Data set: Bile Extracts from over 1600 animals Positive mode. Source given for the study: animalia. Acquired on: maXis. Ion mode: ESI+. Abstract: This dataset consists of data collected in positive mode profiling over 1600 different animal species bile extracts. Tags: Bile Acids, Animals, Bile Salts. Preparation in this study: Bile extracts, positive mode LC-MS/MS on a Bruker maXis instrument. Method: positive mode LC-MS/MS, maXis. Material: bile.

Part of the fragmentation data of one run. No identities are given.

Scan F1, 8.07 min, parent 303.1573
252.1239  100, 241.1134  70, 222.1133  60, 243.1203  55, 229.1146  41
253.1387  32, 215.1144  27, 226.0928  26, 256.2711  26

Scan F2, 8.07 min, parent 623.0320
540.0058  100, 623.0283  75, 477.9862  35, 558.0253  31, 393.9711  23
475.9838  19, 455.9869  17, 541.0102  15, 415.9684  12, 331.9488  11
289.9405  10, 245.9386  10, 411.9704  9, 475.9483  8, 413.9818  8
204.9698  7, 415.9296  6, 621.0955  6

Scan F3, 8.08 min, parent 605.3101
563.2609  100, 605.3120  76, 564.2607  32, 165.0888  30, 564.2025  12
565.2729  11, 504.2619  9, 165.0549  6, 112.1140  5, 166.0957  5
565.1628  5, 117.0468  5, 207.0265  4, 563.1099  4

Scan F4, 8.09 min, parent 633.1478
633.1485  100, 357.0653  2, 301.0544  1, 225.0530  1, 299.0644  1
224.0625  1, 223.0621  1, 285.0062  1, 355.0802  1, 356.0646  1
302.0610  1, 167.0412  1, 300.0510  1, 287.0068  1, 227.0362  1
358.0736  1, 361.0187  1

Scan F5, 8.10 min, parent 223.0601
207.0307  100, 190.9974  57, 191.9976  54, 209.0061  54, 169.0280  40
155.9698  36, 208.0413  32

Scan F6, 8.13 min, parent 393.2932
393.2906  100, 149.0211  65, 282.1719  7, 281.1740  6, 282.1330  6
225.0434  6, 184.0660  6, 264.2607  6

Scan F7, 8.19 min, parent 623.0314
540.0043  100, 623.0241  88, 477.9886  38, 558.0165  32, 393.9691  28
475.9908  23, 415.9718  19, 331.9572  18, 455.9757  16, 353.9560  11
457.9837  11, 541.0165  11, 247.9306  9, 395.9704  9, 333.9471  8
621.4469  8, 413.9693  7, 620.4670  7

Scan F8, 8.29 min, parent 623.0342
540.0073  100, 623.0311  78, 477.9915  41, 558.0116  37, 619.4545  26
620.4521  26, 455.9853  22, 331.9488  20, 413.9745  18, 393.9703  16
475.9888  15, 415.9768  13, 541.0134  13, 351.9625  12, 395.9619  9
289.9419  6, 621.4305  6, 291.9390  6

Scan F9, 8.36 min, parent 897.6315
897.6286  100, 134.9966  4, 830.5380  4, 226.9503  4, 769.4892  3
184.0691  3, 422.7983  3, 689.3315  3, 780.4559  2, 829.5313  2
362.9234  2, 760.5205  2, 865.2710  2, 216.9188  2, 828.5624  2
280.1396  2, 296.9013  2, 415.2349  2

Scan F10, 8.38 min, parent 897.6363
897.6304  100, 200.9504  4, 184.0428  4, 226.9432  3, 352.9113  3
184.0694  3, 836.5395  3, 770.5139  3, 235.1970  3, 420.8905  3
104.1019  3, 146.9724  2, 578.3329  2, 828.5463  2, 243.8814  2
484.3378  2, 517.2669  2, 200.0806  2

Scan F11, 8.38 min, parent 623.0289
540.0048  100, 623.0310  73, 558.0187  36, 477.9911  32, 455.9913  30
475.9864  28, 393.9638  26, 413.9728  18, 541.0117  17, 331.9479  15
415.9717  15, 289.9415  10, 457.9861  9, 287.9454  9, 204.9690  8
125.9858  8, 291.9388  8, 351.9612  8

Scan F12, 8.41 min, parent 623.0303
540.0042  100, 623.0341  99, 558.0161  50, 477.9854  41, 475.9855  30
413.9771  29, 455.9839  26, 393.9666  21, 541.0158  18, 415.9697  17
269.9337  13, 289.9404  13, 457.9814  11, 620.4655  10, 351.9535  10
331.9603  10, 415.9312  9, 309.9509  9

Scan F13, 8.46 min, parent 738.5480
738.5541  100, 595.4788  15, 597.4837  12, 184.0715  10, 736.5537  8
735.5436  7, 216.9281  7, 601.5033  7, 596.4433  6, 226.9351  6
595.3643  5, 735.4906  5, 354.2704  4, 599.4823  4, 186.0835  4
736.5128  4, 597.4239  4, 105.0660  4

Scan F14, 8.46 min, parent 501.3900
501.3842  100, 184.8834  16, 158.9621  15, 226.9569  8, 249.1062  7
375.2448  7, 215.1801  3, 198.0493  3, 238.1905  3

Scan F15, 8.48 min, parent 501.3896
501.3879  100, 184.8851  14, 249.1019  6, 375.2363  6, 252.8727  5
158.9568  5, 403.2431  3, 105.0254  3, 184.8453  3, 248.0778  3
465.2904  3, 310.8456  3, 226.9479  3, 175.1508  3, 498.3824  3
162.0136  2, 252.8301  2, 499.3563  2

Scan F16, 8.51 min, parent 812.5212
184.0704  100, 671.5040  11, 809.5770  10, 810.5760  10, 672.4982  7
385.2726  5, 673.5173  5, 185.0744  4

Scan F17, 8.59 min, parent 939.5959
939.5975  100, 226.9496  2, 184.0709  2, 937.5746  2, 661.3985  1
319.0629  1, 937.5117  1, 219.1638  1, 662.4194  1, 868.6058  1
307.9706  1, 271.0429  1

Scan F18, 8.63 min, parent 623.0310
540.0081  100, 623.0328  65, 477.9874  35, 558.0194  31, 455.9854  20
393.9666  18, 475.9924  17, 413.9766  15, 415.9726  14, 331.9442  10
289.9485  10, 541.0134  9, 351.9500  8, 457.9685  8, 309.9437  8
287.9400  8, 289.9291  7, 354.9381  7

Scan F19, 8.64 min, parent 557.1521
557.1500  100, 216.9181  23, 158.9608  12, 226.9462  9, 111.0392  9
184.0666  8, 268.0688  8, 555.3646  8, 200.9489  8, 186.8993  8
284.8208  8, 161.0236  8, 184.8823  8, 360.0761  7, 227.0135  7
284.0942  7

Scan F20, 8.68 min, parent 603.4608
603.4583  100, 184.8882  8, 216.9220  5, 111.0388  5, 544.2809  5
601.1837  5, 542.3726  5, 302.8209  4, 319.1833  4, 337.1474  4
564.1518  4

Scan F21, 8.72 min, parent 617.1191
617.1171  100, 299.0486  3, 225.0532  3, 227.0386  3, 223.0623  3
301.0592  2, 357.0550  2, 226.0357  2, 300.0533  1, 285.0118  1
302.0081  1, 615.4156  1, 224.0629  1, 107.9513  1, 284.8143  1
355.0793  1, 614.4866  1, 393.9848  1

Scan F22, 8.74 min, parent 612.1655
299.0614  100, 223.0602  45, 300.0585  40, 225.0408  36, 355.0652  26
281.0477  19, 285.0084  18, 200.9485  18, 356.0693  16, 301.0627  15
298.9909  15, 134.9960  12, 167.0526  10, 216.9189  10, 224.0581  9
226.9463  9, 226.0448  8, 226.9763  7

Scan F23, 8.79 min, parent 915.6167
915.6079  100, 469.3288  81, 470.3426  22, 912.6307  16, 471.3268  11
329.1671  9, 200.9474  9, 469.2084  8, 913.6480  7, 146.9746  7
184.0733  7, 913.6028  7, 913.4410  6, 404.9107  6, 158.9635  6
912.4848  5, 912.5447  5, 226.9426  5

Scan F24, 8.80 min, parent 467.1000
467.0990  100, 189.0155  7, 329.1729  5, 330.1572  1, 433.0354  1
171.0033  1, 184.8953  1, 170.9713  1, 180.0760  1, 429.3303  1

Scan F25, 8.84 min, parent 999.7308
553.3851  100, 313.1786  68, 554.3892  30, 314.1819  10, 996.6095  8
555.3848  8, 226.9522  6, 995.6214  6, 997.6390  6, 553.2844  5
263.1958  5, 997.5974  5

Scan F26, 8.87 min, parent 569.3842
569.3831  100, 226.9474  8, 158.9611  8, 401.1928  6, 184.8862  5
252.8771  2, 312.3153  2, 135.1161  2, 251.1816  1, 373.2084  1
402.1739  1

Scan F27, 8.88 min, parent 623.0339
540.0121  100, 623.0339  76, 477.9908  40, 558.0109  34, 313.1786  27
393.9772  26, 413.9741  23, 475.9924  19, 455.9915  15, 455.9551  14
289.9416  14, 553.3871  14, 287.9460  12, 541.0189  12, 248.9734  11
415.9751  11, 200.9470  10, 314.1805  8

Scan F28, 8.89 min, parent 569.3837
569.3846  100, 158.9629  14, 184.8892  13, 226.9486  12, 371.2236  7
226.9016  6, 260.9414  5, 346.7686  5, 200.9572  5, 252.8456  5
374.2399  4, 134.9975  4, 566.5637  4

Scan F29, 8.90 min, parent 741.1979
264.2668  100, 299.0594  98, 167.0516  66, 239.0921  46, 359.0262  44
739.5081  42, 300.0584  37, 546.5198  25, 252.2644  19, 360.0183  19
344.9798  19, 355.0629  17, 415.0379  16, 225.0355  15, 301.0606  14
149.0410  14, 281.0486  13, 564.5252  12

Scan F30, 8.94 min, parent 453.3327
187.0333  100, 188.0370  15, 184.8838  7, 205.0438  5, 186.9847  5
163.1364  4, 256.2513  4

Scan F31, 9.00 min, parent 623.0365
540.0105  100, 623.0328  72, 477.9853  39, 393.9761  29, 558.0184  27
226.9480  26, 475.9851  25, 331.9534  25, 415.9826  24, 455.9939  23
158.9632  18, 216.9157  18, 541.0063  16, 351.9612  15, 313.1662  15
340.3498  14, 311.2975  13, 354.9503  11

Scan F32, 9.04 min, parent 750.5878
750.5876  100, 226.9535  6, 216.9142  5, 184.0734  4, 243.9378  3
709.3212  3, 135.0041  3, 218.9090  3, 147.0777  2, 585.5066  2
379.8910  2, 158.9651  2, 342.7522  2, 184.0343  2, 634.8058  2
353.7935  2

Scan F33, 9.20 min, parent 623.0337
540.0062  100, 477.9834  46, 455.9789  46, 393.9655  43, 331.9533  33
415.9550  28, 558.0244  23, 541.0101  21, 226.9501  20, 476.0100  18
475.9849  15, 539.8656  14, 333.9502  14, 218.9143  14, 540.9727  11
292.9108  11, 478.9899  11, 269.9305  11

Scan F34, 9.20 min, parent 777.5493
184.0701  100, 777.5411  67, 521.3090  13, 497.3018  9, 522.3041  8
523.2983  6, 97.0279  6, 185.0612  6, 521.2373  6, 313.2641  5
758.5645  5, 499.3372  5, 500.2936  5, 635.4614  5, 124.9902  5
387.2785  4, 141.0294  4

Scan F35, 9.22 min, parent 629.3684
629.3681  100, 226.9510  7, 158.9559  6, 333.2430  5, 611.4823  4

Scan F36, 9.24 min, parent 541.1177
541.1183  100, 301.0547  1, 300.0599  1

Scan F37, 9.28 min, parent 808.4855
808.4815  100, 167.9772  25, 373.2102  13, 552.2513  12, 480.2432  12
415.2210  10, 184.0681  10, 487.2220  9, 301.2091  7, 185.9884  7
553.2388  5, 509.1953  4, 226.9479  4, 488.2161  4, 765.4271  4
176.9951  3, 200.9453  3, 487.1575  3

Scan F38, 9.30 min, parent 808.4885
808.4918  100, 373.2155  21, 167.9759  20, 552.2461  18, 487.2240  14
185.9875  13, 480.2439  8, 184.0689  7, 415.2155  5, 509.2111  5
302.2125  4, 437.1954  4, 765.4598  4, 766.4564  4, 554.2379  4
124.9304  4, 374.2142  4, 488.2261  3

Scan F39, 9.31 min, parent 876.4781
808.4882  100, 809.4867  42, 810.4953  20, 809.3959  12, 167.9784  10
552.2372  8, 480.2479  7, 373.2121  7, 226.9489  6, 541.1110  6
812.5386  5, 185.9862  4, 542.1198  4

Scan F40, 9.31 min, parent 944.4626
808.4808  100, 809.4971  53, 810.4832  14, 552.2636  8, 167.9769  7
487.2127  6, 373.2136  5, 811.4875  5, 226.9485  4, 808.2756  4
805.5609  4, 812.5153  4, 745.4642  4

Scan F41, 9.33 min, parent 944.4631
808.4940  100, 809.4861  45, 810.4950  15, 552.2507  8, 808.3098  8
185.9881  7, 808.3646  6, 226.9550  6, 560.4922  6, 809.3523  6
167.9816  5, 876.4832  5

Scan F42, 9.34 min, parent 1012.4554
808.4993  100, 809.4915  40, 808.4081  16, 226.9492  13, 808.3640  11
876.4719  10, 810.4917  10, 1009.2240  6, 270.9855  6, 1010.2306  5
812.5204  5, 1008.2470  5, 1008.2087  5, 808.5916  5, 552.2451  4

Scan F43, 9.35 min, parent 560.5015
560.5034  100, 158.9656  2

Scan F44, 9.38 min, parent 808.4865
808.4852  100, 167.9763  21, 487.2202  14, 373.2058  13, 185.9890  13
552.2417  12, 480.2419  11, 301.2055  9, 553.2473  7, 415.2216  6
488.2330  6, 437.2037  4, 374.2151  4, 766.4555  4, 184.0705  3
765.4423  3, 509.1944  3, 530.2669  3

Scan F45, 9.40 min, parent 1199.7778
1199.7778  100, 1197.7358  4, 577.4228  1, 499.1969  1

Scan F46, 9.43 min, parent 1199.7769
1199.7778  100, 1197.7000  6, 1197.7936  6, 808.4853  5, 556.9669  3

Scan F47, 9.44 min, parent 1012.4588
808.4848  100, 809.4852  62, 808.3423  16, 810.4856  12, 552.2337  6
940.6832  5, 480.2323  5, 811.4771  5, 878.4474  5

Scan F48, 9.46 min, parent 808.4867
808.4872  100, 167.9763  21, 373.2104  16, 185.9871  14, 487.2233  13
552.2452  10, 480.2401  8, 301.2112  7, 415.2236  7, 374.2047  5
488.2218  4, 765.4446  4, 553.2416  4, 176.9870  3, 184.0684  3
481.2410  2, 766.4465  2, 530.2695  2

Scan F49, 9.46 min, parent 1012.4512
808.4872  100, 809.4987  51, 810.4942  19, 808.3707  9, 809.3762  9
226.9468  5, 876.4495  5, 810.4404  4

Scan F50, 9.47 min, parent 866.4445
808.4877  100, 809.4928  50, 808.3834  27, 794.6140  13, 552.2507  11
226.9513  11, 866.4466  11, 487.2078  10, 795.5934  10, 184.0670  10
810.4850  9, 415.2043  8, 795.5535  8, 480.2398  7, 237.0281  5
243.8669  5, 487.1471  5

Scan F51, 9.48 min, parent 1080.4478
808.4849  100, 809.4980  44, 809.4586  30, 876.4691  12, 810.4987  11
226.9455  7, 877.4733  6, 810.2899  5, 167.9721  5, 876.3820  4
812.5327  4, 811.5109  4, 373.1006  4

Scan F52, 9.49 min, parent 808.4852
808.4840  100, 167.9752  19, 487.2186  18, 373.2079  14, 552.2466  11
480.2471  9, 185.9850  8, 301.2093  7, 765.4360  5, 553.2452  5
415.2231  4, 374.2071  4, 488.2297  3, 437.2001  3, 124.9340  3
509.2068  2, 481.2444  2, 552.1655  2

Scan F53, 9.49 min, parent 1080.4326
808.4890  100, 809.4835  39, 876.4706  13, 810.5030  10, 811.5101  4

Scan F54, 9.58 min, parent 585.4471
585.4480  100, 529.4001  11, 530.3347  8, 158.9619  6, 135.0012  5
333.1706  5, 176.0682  5, 320.8578  5, 191.0639  5, 196.1991  4
226.9467  4, 213.0067  4, 314.8629  4, 319.1499  4, 583.4100  4

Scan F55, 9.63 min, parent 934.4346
931.2247  100, 932.2222  64, 930.2312  38, 808.4865  14, 809.4842  10
226.9512  4

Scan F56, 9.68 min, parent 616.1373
616.1373  100, 357.0685  11, 358.0676  6, 239.0936  6, 301.0609  5
300.0606  5, 356.0640  5, 287.0040  5, 241.0919  5, 359.0625  5
167.0510  4, 240.0870  4, 302.0579  4, 420.9973  3, 421.9908  3
168.0568  3, 299.0597  3, 285.0125  3

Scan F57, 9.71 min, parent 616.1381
616.1384  100, 357.0632  8, 241.0885  6, 358.0662  5, 240.0943  5
239.0909  4, 301.0583  4, 359.0661  4, 356.0668  4, 287.0064  4
300.0603  4, 167.0516  3, 299.0599  3, 285.0025  3, 355.0732  2
286.0106  2, 302.0583  2, 421.9899  2

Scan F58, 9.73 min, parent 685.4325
685.4329  100

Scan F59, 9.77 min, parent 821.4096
685.4317  100, 686.4380  48, 687.4455  15, 686.3481  7

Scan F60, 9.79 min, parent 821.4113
685.4317  100, 686.4338  51, 687.4396  11

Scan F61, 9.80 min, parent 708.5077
495.2632  100, 551.3245  74, 607.3934  66, 663.4579  53, 496.2752  43
608.3823  39, 552.3268  35, 439.1979  23, 664.4669  20, 552.2636  19
383.1355  10, 497.2578  9, 496.1913  7, 440.2073  7, 553.3261  7
665.4857  6, 226.9210  6, 663.3088  6

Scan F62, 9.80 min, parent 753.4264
685.4345  100, 686.4422  45, 687.4459  11, 686.3570  7, 495.2678  7
226.9460  5, 685.2496  5, 726.4847  5, 551.2933  4, 216.9224  4

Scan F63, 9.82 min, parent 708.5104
551.3254  100, 495.2633  66, 607.3890  52, 608.3907  32, 552.3277  32
663.4525  29, 496.2693  26, 663.3899  11, 664.4591  11, 439.2036  11
553.3172  9, 607.2839  8, 158.9536  7, 552.2700  7, 440.1870  7
200.9432  6, 497.2567  6, 439.1555  6

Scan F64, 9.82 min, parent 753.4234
685.4318  100, 686.4332  46, 687.4418  18, 200.9466  11, 615.5001  11
226.9509  10, 686.2916  8, 685.2442  8, 607.3939  7, 685.2969  7
551.3224  6, 559.5162  6, 216.9219  6, 496.2519  5, 258.0345  5
495.2668  5, 328.8970  5, 608.3155  5

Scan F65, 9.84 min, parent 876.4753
808.4886  100, 809.4906  63, 808.3625  12, 810.4944  10, 373.2100  7
552.2513  7, 167.9709  5, 301.2180  5, 480.2490  5, 185.9826  5
553.2723  4

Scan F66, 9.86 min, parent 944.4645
808.4896  100, 809.4867  54, 808.3917  20, 810.4877  16, 278.1922  8
552.2328  7, 226.9492  6, 216.9199  6, 487.2176  6, 553.2467  5
373.2105  4, 552.2009  4, 167.9728  4, 685.4470  4

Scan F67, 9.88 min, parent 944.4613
808.4868  100, 809.4907  60, 810.4998  15, 278.1909  6, 373.2131  5
808.3477  5, 811.5147  5, 810.4321  5, 185.9875  4, 226.9530  4

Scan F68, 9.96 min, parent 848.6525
848.6577  100, 226.9406  17, 216.9142  8, 200.9389  7, 184.1699  6
185.1008  6, 442.9956  5, 340.8622  5

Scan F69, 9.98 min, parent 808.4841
808.4813  100, 167.9748  19, 552.2439  17, 373.2037  15, 185.9882  14
480.2484  12, 487.2202  12, 415.2239  9, 552.2070  6, 765.4520  6
301.2074  5, 487.1488  4, 769.4710  3, 164.0103  3, 671.4899  3
488.2214  3, 766.4408  3, 553.2342  3

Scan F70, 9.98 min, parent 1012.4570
808.4867  100, 809.4890  47, 810.5002  15, 226.9484  10, 685.4377  9
810.4455  8, 216.9200  8, 809.3795  6, 822.6461  5, 876.3986  5
687.4472  4, 876.4695  4, 944.4620  4, 158.9589  4

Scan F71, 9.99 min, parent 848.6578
848.6616  100, 226.9226  5, 350.9652  4, 372.9690  4

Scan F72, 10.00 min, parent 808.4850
808.4859  100, 167.9744  26, 373.2078  16, 552.2435  15, 185.9846  13
487.2216  11, 301.2091  10, 480.2463  8, 415.2183  7, 374.2159  6
553.2574  5, 765.4511  5, 226.9396  4, 488.2227  4, 765.3829  3
671.4850  3, 373.1551  3, 124.9322  3

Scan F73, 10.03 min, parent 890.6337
822.6411  100, 823.6499  58, 226.9456  12, 824.6552  10, 844.5856  6
808.4920  6, 158.9587  5, 844.6401  5

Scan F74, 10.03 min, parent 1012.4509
808.4949  100, 809.4704  52, 810.5000  11, 812.5349  5, 226.9276  5
878.4962  5, 876.4863  5, 877.4057  5, 685.4374  5, 808.3076  5
822.6207  5, 352.8809  4
